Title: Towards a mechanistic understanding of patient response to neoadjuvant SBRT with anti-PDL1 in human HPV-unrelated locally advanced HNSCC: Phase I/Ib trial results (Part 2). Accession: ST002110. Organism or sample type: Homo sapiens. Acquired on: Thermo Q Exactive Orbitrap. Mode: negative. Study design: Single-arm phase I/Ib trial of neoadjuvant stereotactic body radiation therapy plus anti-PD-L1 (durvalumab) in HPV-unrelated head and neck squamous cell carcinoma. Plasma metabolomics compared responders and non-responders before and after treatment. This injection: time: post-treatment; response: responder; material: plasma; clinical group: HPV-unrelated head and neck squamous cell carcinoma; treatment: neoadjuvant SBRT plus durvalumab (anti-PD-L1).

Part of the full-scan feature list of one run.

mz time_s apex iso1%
306.960 229 2.1e4 -
285.083 229 1.7e5 -
236.916 229 1.6e5 -
238.911 229 1.5e5 -
164.888 229 1.0e5 -
173.117 229 9.8e4 -
204.903 229 9.1e4 -
187.133 229 8.0e4 -
76.969 229 7.5e4 -
157.122 229 6.7e4 -
231.123 229 6.7e4 -
162.887 229 6.4e4 -
161.889 229 6.1e4 -
196.885 229 5.7e4 -
198.904 229 5.2e4 -
201.904 229 5.1e4 -
159.102 229 5.1e4 -
202.902 229 5.0e4 -
166.890 229 4.5e4 -
163.889 229 4.3e4 -
217.144 229 4.0e4 -
98.954 229 3.6e4 -
203.904 229 3.4e4 -
203.128 229 3.2e4 -
145.086 229 3.2e4 -
580.326 229 3.1e4 -
259.155 229 2.9e4 -
189.888 229 2.8e4 -
569.365 229 2.5e4 -
292.945 229 2.4e4 -
207.105 229 2.3e4 -
259.191 229 2.1e4 -
273.207 229 1.7e4 -
201.149 230 3.7e4 -
206.905 230 2.9e4 -
242.867 230 1.8e4 -
186.887 230 2.7e4 -
178.944 230 1.4e5 -
147.029 230 4.8e4 -
187.888 230 4.5e4 -
299.099 230 3.8e4 -
184.889 230 3.6e4 -
200.903 230 3.3e4 -
125.899 230 3.2e4 -
346.056 230 3.0e4 -
93.000 230 2.6e4 -
241.074 230 2.6e4 -
243.196 230 2.4e4 -
171.138 230 2.2e4 -
260.818 230 2.0e4 -
259.819 230 2.0e4 -
239.911 230 2.0e4 -
818.553 230 1.9e4 -
146.897 230 1.9e4 -
261.819 230 1.3e4 -
234.872 231 1.8e5 -
236.870 231 1.2e5 -
239.871 231 1.2e5 -
568.362 231 8.7e4 -
199.896 231 7.7e4 -
188.887 231 4.6e4 -
231.160 231 4.2e4 -
192.889 231 2.8e4 -
245.175 231 2.7e4 -
99.970 231 2.1e4 -
100.966 231 1.6e4 -
176.093 231 1.4e4 -
247.938 231 1.1e4 -
134.035 231 1.9e5 -
378.241 231 1.5e5 20
242.872 231 1.2e5 -
190.888 231 6.9e4 -
184.062 231 4.3e4 -
133.013 231 4.3e4 -
262.819 231 2.9e4 -
299.044 231 2.8e4 -
590.346 231 2.7e4 -
271.228 231 2.6e4 -
287.223 231 2.0e4 -
214.073 231 1.6e4 -
116.070 231 1.6e4 -
269.212 231 1.6e4 -
256.820 231 1.5e4 -
350.996 231 1.4e4 -
131.035 232 1.3e5 -
237.089 232 3.9e4 -
211.073 232 2.6e4 -
201.892 232 2.5e4 -
226.084 232 2.2e4 -
146.054 232 1.9e4 -
584.357 232 1.9e4 -
155.035 232 1.4e4 -
224.094 232 1.3e4 -
314.858 232 2.2e4 -
310.855 232 3.3e4 -
299.958 232 2.0e4 -
264.952 232 2.0e4 -
306.857 233 2.9e4 -
248.939 233 1.7e4 -
115.989 233 1.7e4 -
98.974 233 1.4e4 -
111.007 233 1.5e5 -
129.018 233 5.4e4 -
312.856 233 5.1e4 -
334.797 233 4.1e4 -
118.898 233 2.9e4 -
240.076 233 2.6e4 -
153.867 233 2.2e4 -
196.062 233 1.7e4 -
138.895 233 1.6e4 -
285.942 233 1.5e4 -
312.927 233 1.3e4 -
129.044 233 1.1e4 -
123.007 233 8.7e3 -
171.910 234 4.6e4 -
85.028 234 3.5e4 -
309.856 234 3.2e4 -
412.886 234 3.0e4 -
318.899 234 2.3e4 -
241.870 234 1.6e4 -
200.949 234 1.3e4 -
410.886 234 1.5e4 -
294.993 234 4.5e4 -
411.888 234 2.5e4 -
308.855 234 1.9e4 -
256.846 234 1.8e4 -
315.900 234 1.2e4 -
138.889 235 7.5e4 -
143.914 235 6.5e4 -
344.005 235 4.3e4 -
408.888 235 2.5e4 -
169.833 235 2.2e4 -
311.856 235 1.9e4 -
413.888 235 1.6e4 -
180.841 235 1.4e4 -
447.926 235 1.3e4 -
240.081 235 1.2e4 -
185.954 235 1.1e4 -
184.954 235 1.1e5 -
78.958 235 1.0e5 -
173.008 235 7.6e4 -
193.023 235 7.4e4 -
290.945 235 7.3e4 -
337.796 235 5.1e4 -
273.942 235 3.7e4 -
196.894 235 3.1e4 -
316.779 235 2.4e4 -
115.029 235 2.4e4 -
125.899 235 1.8e4 -
161.912 235 1.7e4 -
199.850 235 1.6e4 -
246.936 235 1.3e4 -
178.843 235 1.3e4 -
80.010 235 1.2e4 -
400.762 235 1.2e4 -
183.946 235 1.1e4 -
259.191 235 9.9e3 -
145.013 235 8.9e3 -
217.853 235 1.1e5 -
340.796 235 6.7e4 -
339.796 235 3.4e4 -
342.798 235 2.8e4 -
140.964 235 2.3e4 -
138.909 235 2.0e4 -
416.889 235 1.5e4 -
372.808 235 1.3e4 -
312.900 235 1.0e4 -
66.016 236 5.1e4 -
167.836 236 1.5e4 -
350.996 236 1.0e4 -
214.859 237 5.3e4 -
414.887 237 4.0e4 -
336.795 237 2.8e4 -
98.965 237 1.7e4 -
338.795 237 5.1e4 -
184.915 237 8.9e3 -
234.819 238 3.3e4 -
218.852 238 3.0e4 -
132.867 238 1.3e4 -
293.997 238 1.3e4 -
236.817 238 1.2e4 -
158.949 238 8.7e3 -
292.837 238 3.6e4 -
156.065 239 8.5e3 -
286.083 240 1.0e4 -
253.217 240 9.3e3 -
131.060 240 9.0e3 -
176.935 240 2.0e4 -
330.034 240 1.3e4 -
135.044 240 1.1e4 -
141.054 240 9.3e3 -
175.079 240 8.1e3 -
136.897 240 3.9e4 -
164.010 240 3.7e4 -
96.976 240 2.5e4 -
125.899 240 1.8e4 -
244.939 240 1.4e4 -
349.005 240 1.2e4 -
154.974 240 1.0e4 -
158.054 240 8.2e3 -
